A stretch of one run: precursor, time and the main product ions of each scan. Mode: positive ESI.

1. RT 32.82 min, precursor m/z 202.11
118.1410[7.3]
131.9234[6.2]
145.8157[6.9]
158.1193[4.8]
159.1389[13.1]
160.0853[28.2]
161.0252[100.0]
162.1251[43.7]
167.8357[3.9]
174.0736[44.2]
175.1785[39.1]
184.1522[31.5]
184.9258[35.7]
186.9797[9.2]
188.2003[3.4]

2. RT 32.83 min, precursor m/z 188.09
105.0396[3.4]
112.8843[3.1]
117.0999[10.2]
118.9908[5.3]
121.8709[5.0]
126.1463[10.1]
132.0216[10.1]
132.9496[5.2]
134.9667[18.2]
145.0588[3.8]
147.1265[7.4]
148.0331[21.9]
156.1692[8.7]
159.1202[22.2]
159.9903[100.0]
161.0434[44.4]
172.9724[14.0]

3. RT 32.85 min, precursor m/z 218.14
70.0387[11.0]
96.0638[10.4]
109.0914[10.1]
111.0601[16.7]
130.9283[11.3]
136.0501[35.0]
138.1541[19.3]
155.8953[22.4]
160.1165[11.1]
161.0945[18.6]
161.9742[25.0]
172.0191[28.3]
172.9674[13.4]
174.0699[76.6]
175.1571[22.9]
175.9767[41.9]
176.9902[81.2]
190.1246[100.0]
190.9393[26.6]
200.1211[36.6]
200.9691[62.4]
202.1850[10.7]

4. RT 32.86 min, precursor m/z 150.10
72.0845[5.0]
80.0357[3.6]
104.9299[5.9]
106.9200[11.3]
108.0536[25.3]
108.8980[31.2]
109.9718[48.1]
117.0760[8.8]
120.9914[30.6]
122.0067[100.0]
122.9853[28.6]
131.9121[11.4]
133.0054[40.2]
135.0989[22.4]

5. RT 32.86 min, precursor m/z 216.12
81.0434[8.2]
97.1092[7.2]
131.9670[6.4]
134.1244[6.9]
136.0449[9.3]
137.8185[13.5]
141.8522[14.1]
144.1046[28.1]
145.0075[31.3]
155.9845[18.8]
157.1278[8.5]
158.1896[62.5]
159.9823[15.7]
161.1100[35.7]
162.9544[13.1]
172.8207[11.4]
174.0286[91.0]
176.0404[29.9]
188.1004[100.0]
189.1346[93.7]
198.2190[77.5]
199.1652[42.1]

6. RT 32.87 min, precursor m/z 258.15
83.0481[6.7]
100.8627[7.5]
103.0795[17.4]
110.0382[16.4]
124.8364[12.5]
160.9550[11.2]
175.0849[22.4]
176.1488[26.7]
188.1344[100.0]
202.1849[29.0]
215.2356[9.1]
216.0411[72.1]
217.0603[22.0]
226.1456[13.8]
228.2051[25.5]
229.1881[7.7]
230.2429[62.6]
231.2081[6.9]
232.0793[7.9]
240.0815[38.8]
241.0445[36.3]
243.1826[14.3]

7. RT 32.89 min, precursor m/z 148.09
94.9971[7.2]
105.0302[3.0]
106.1190[6.7]
106.9493[80.3]
107.9499[25.5]
118.8997[15.6]
120.1204[43.6]
121.0695[100.0]
131.0234[27.6]
133.0997[8.6]

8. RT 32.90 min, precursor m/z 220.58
117.1166[13.8]
137.1089[25.6]
148.1863[17.2]
150.1016[14.5]
151.0614[20.4]
152.1992[14.0]
157.9882[17.4]
161.1859[27.8]
162.0234[19.9]
164.9902[39.8]
174.0829[37.9]
174.9920[29.1]
177.1337[81.1]
177.9498[22.6]
179.1386[86.9]
180.1036[24.5]
190.0715[55.7]
192.0646[100.0]
193.2213[66.0]
202.0513[42.2]
203.0609[79.4]
205.0155[15.2]

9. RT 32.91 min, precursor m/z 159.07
77.0290[4.1]
100.0370[3.4]
100.9437[4.2]
106.9607[5.7]
110.9178[5.8]
114.9919[6.7]
116.9375[57.7]
118.0139[21.9]
128.9536[3.2]
131.1218[100.0]
132.0789[49.4]
140.9782[12.7]
142.1002[9.3]
143.0926[9.4]

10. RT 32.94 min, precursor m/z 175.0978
68.9992[8.7]
80.0681[3.6]
82.9565[4.8]
93.1186[4.2]
95.0104[8.4]
105.0351[11.7]
106.8597[13.2]
108.9592[7.0]
114.9556[4.4]
118.9902[39.9]
120.0838[13.8]
128.9593[4.6]
131.9975[5.8]
132.9881[100.0]
133.9612[74.5]
135.1382[39.4]
145.9102[8.8]
146.9637[66.5]
147.9914[76.1]
157.1156[41.8]
158.1922[32.9]
159.9972[32.2]

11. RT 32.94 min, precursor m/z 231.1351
111.9912[9.0]
142.9002[9.1]
144.9640[6.0]
147.0077[11.1]
148.0911[13.6]
149.1289[6.2]
158.9548[18.5]
160.0070[11.3]
160.9422[9.1]
163.0815[30.7]
173.0015[27.7]
174.9778[33.9]
181.1471[11.0]
185.2038[45.5]
187.1444[14.5]
189.0982[52.6]
190.0413[65.7]
190.8290[40.6]
203.1600[100.0]
213.1636[85.2]
214.1384[17.3]
216.1124[18.3]

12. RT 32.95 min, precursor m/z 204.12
102.8649[19.1]
106.0438[12.8]
118.9928[18.1]
119.9362[26.7]
121.9196[13.3]
126.0241[26.9]
133.1247[7.3]
133.9815[14.1]
145.9972[12.6]
158.1983[27.7]
159.0396[9.1]
160.1094[23.7]
161.1218[53.7]
162.0699[49.9]
163.0847[100.0]
167.9701[31.4]
176.0851[79.7]
177.0687[16.0]
178.0075[20.2]
185.9768[27.4]
187.1200[25.5]
188.9661[29.7]

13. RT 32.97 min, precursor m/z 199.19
67.0293[9.3]
80.1031[9.4]
82.8950[13.1]
84.0587[10.2]
95.0899[14.1]
98.0521[17.8]
111.9434[8.8]
119.9471[9.2]
122.0983[14.6]
123.1614[8.2]
135.0112[13.6]
136.1754[9.3]
146.1861[12.2]
152.8304[8.7]
157.1332[46.9]
158.0329[32.2]
158.9805[26.7]
171.0375[100.0]
172.0447[24.8]
181.0500[18.9]
183.1346[11.4]
184.1908[19.0]

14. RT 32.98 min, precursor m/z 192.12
60.0079[11.0]
82.9437[4.8]
108.0514[5.6]
109.9020[90.3]
111.0777[10.9]
121.8628[5.0]
124.1158[8.1]
132.9887[9.6]
135.1649[8.8]
136.1436[16.1]
139.0086[5.5]
147.9518[5.5]
149.1061[23.9]
150.1978[46.2]
151.1688[100.0]
152.0898[19.4]
160.1613[9.2]
163.2062[5.8]
164.1193[96.3]
165.0109[60.4]
174.0802[5.3]
175.1288[48.0]

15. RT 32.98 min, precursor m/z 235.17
110.9579[4.0]
123.0611[3.5]
132.9489[5.3]
151.0993[6.0]
178.1398[4.6]
179.1142[100.0]
189.1947[10.4]
190.1191[4.1]
192.1658[8.5]
193.0873[15.1]
207.1171[9.0]
216.9696[8.6]
220.2649[6.6]

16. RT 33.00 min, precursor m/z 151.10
68.8887[3.4]
95.0701[11.7]
105.0271[3.4]
108.0975[5.5]
108.9806[48.5]
109.9857[57.8]
110.9937[100.0]
123.0145[14.3]
133.1726[21.6]
134.0131[23.1]

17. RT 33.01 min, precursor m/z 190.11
80.9265[3.7]
83.1106[3.6]
107.9620[5.7]
108.9809[39.3]
109.9248[7.4]
111.0947[5.3]
121.8830[14.7]
122.8879[4.4]
133.9480[5.5]
136.0208[5.3]
137.0624[9.7]
147.1413[6.4]
148.0509[30.6]
149.0073[100.0]
150.0057[45.2]
161.0738[5.9]
162.0956[9.4]
163.0372[77.7]
172.0916[7.1]
173.0493[53.0]
175.1032[9.0]

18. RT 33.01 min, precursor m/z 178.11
107.9910[15.5]
109.0240[7.9]
109.9501[9.6]
120.8438[5.9]
122.0448[21.2]
132.9668[8.5]
135.1481[10.9]
136.0648[55.2]
136.9580[100.0]
138.1521[10.4]
150.0875[33.5]
151.0982[20.9]
160.0462[22.2]
161.0998[54.5]
163.0043[24.1]

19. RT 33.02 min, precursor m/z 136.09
57.9645[4.7]
67.9590[4.4]
69.8836[6.2]
91.9986[14.8]
93.9683[42.7]
94.8931[92.4]
96.0506[12.5]
107.0549[4.6]
108.0492[100.0]
109.0012[81.0]
117.9045[8.1]
119.1017[34.7]
121.0545[48.3]

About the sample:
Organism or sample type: Spheciospongia vesparium
MS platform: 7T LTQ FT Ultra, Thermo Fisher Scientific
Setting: near-shore hard bottom reef
Method: reverse phase LC, positive ESI, FT-ICR
Material: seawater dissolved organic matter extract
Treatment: exhalent seawater
Title: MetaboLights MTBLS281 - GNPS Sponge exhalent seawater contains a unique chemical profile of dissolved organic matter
